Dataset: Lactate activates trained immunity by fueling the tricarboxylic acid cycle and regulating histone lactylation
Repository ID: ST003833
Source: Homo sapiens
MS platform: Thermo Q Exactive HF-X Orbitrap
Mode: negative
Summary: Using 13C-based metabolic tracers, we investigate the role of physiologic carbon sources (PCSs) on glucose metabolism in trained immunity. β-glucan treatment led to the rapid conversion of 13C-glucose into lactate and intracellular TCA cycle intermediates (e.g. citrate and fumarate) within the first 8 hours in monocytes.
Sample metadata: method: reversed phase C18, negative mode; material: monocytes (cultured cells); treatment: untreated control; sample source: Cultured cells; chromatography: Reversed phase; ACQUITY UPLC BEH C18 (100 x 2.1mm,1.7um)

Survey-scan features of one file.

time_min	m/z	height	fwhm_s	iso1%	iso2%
3.94	839.404	1.1e3	2	-	-
3.95	656.283	4.3e3	3	34	-
3.95	756.353	1.2e3	2	89	-
3.96	892.908	4.6e3	4	87	-
3.96	653.809	2.7e3	4	-	-
3.99	654.311	1.8e3	4	-	-
4.01	644.995	2.2e3	2	-	-
4.01	911.208	1.3e3	2	-	-
4.01	843.503	1.3e3	2	-	-
4.05	917.444	2.3e3	4	75	-
4.05	896.911	1.6e3	4	97	-
4.05	843.393	1.1e3	4	-	-
4.06	756.378	2.9e3	5	74	-
4.07	945.516	6.8e3	3	45	-
4.07	800.151	2.1e3	3	-	-
4.07	732.339	1.7e3	3	56	-
4.08	640.815	2.1e3	7	56	-
4.08	828.363	1.7e3	3	-	-
4.09	643.791	1.3e3	2	-	-
4.10	956.957	2.2e3	4	81	-
4.10	783.296	1.7e3	5	-	-
4.10	641.316	1.6e3	6	-	-
4.10	971.319	8.9e2	4	-	-
4.12	720.827	2.2e3	3	76	-
4.12	673.794	1.1e3	2	-	-
4.14	992.475	3.9e3	4	120	-
4.15	771.342	5.8e3	5	37	-
4.15	727.347	8.7e2	4	-	-
4.18	843.502	2.6e3	5	-	-
4.20	642.362	1.8e3	3	-	-
4.21	772.427	2.1e3	2	-	-
4.21	666.314	1.4e3	2	-	-
4.22	687.855	1.3e3	4	-	-
4.22	715.405	1.9e3	4	-	-
4.25	703.345	1.6e3	3	-	-
4.25	957.491	1.5e3	4	-	-
4.25	871.237	1.4e3	3	-	-
4.27	1016.552	9.2e2	2	-	-
4.29	889.377	7.6e3	4	44	-
4.29	652.237	1.9e3	4	-	-
4.29	898.519	9.4e2	2	-	-
4.29	911.358	1.3e3	2	-	-
4.29	678.352	1.1e3	5	-	-
4.31	699.374	1.9e3	3	-	-
4.32	729.359	5.2e3	3	34	-
4.34	642.326	1.0e3	3	-	-
4.35	859.371	3.6e3	3	52	-
4.35	837.390	2.4e4	4	40	10
4.35	723.326	2.0e3	3	-	-
4.35	653.264	7.8e2	3	-	-
4.36	784.156	2.9e3	4	-	-
4.36	771.455	2.3e3	5	-	-
4.36	667.819	1.7e3	4	74	-
4.37	761.318	2.6e3	2	26	-
4.41	832.354	2.2e3	3	-	-
4.42	720.409	1.1e3	3	-	-
4.43	991.481	2.4e3	3	-	-
4.45	725.324	3.3e3	3	73	-
4.47	897.448	1.4e3	3	-	-
4.48	747.329	2.1e4	3	33	9
4.48	769.313	2.6e3	4	-	-
4.48	791.294	1.2e3	3	-	-
4.48	763.864	1.3e3	2	-	-
4.49	731.793	1.4e3	2	-	-
4.50	1017.975	3.0e3	3	103	-
4.50	714.384	1.6e3	4	-	-
4.51	684.346	1.8e3	3	-	-
4.52	685.358	4.3e3	2	-	-
4.52	845.895	2.3e3	2	78	-
4.54	797.358	2.3e3	4	-	-
4.55	941.973	1.1e3	3	-	-
4.55	830.411	1.1e3	2	-	-
4.56	666.287	2.7e3	2	-	-
4.56	850.450	1.4e3	2	-	-
4.57	841.247	2.9e3	3	46	-
4.57	694.989	1.8e3	3	-	-
4.57	648.304	1.7e3	3	-	-
4.57	895.165	1.3e3	2	-	-
4.57	666.789	9.4e2	4	-	-
4.58	759.262	8.7e3	2	53	-
4.58	751.276	6.6e3	2	60	-
4.58	694.347	4.7e3	3	25	-
4.58	819.264	4.2e3	2	-	-
4.58	827.176	3.6e3	2	-	-
4.58	805.194	3.1e3	2	-	-
4.58	758.266	2.7e3	3	-	-
4.58	642.972	2.3e3	3	-	-
4.58	773.258	2.3e3	2	-	-
4.58	663.049	1.7e3	3	-	-
4.58	679.025	1.3e3	2	-	-
4.58	673.005	1.3e3	4	-	-
4.58	710.961	1.3e3	2	-	-
4.58	701.005	1.1e3	3	-	-
4.58	648.990	8.0e2	3	-	-
4.59	784.425	1.6e3	4	-	-
4.59	657.032	1.2e3	3	-	-
4.60	889.910	1.3e3	3	-	-
4.61	783.923	2.8e3	4	-	-
4.61	708.306	1.1e3	19	-	-
4.62	745.321	4.5e3	3	-	-
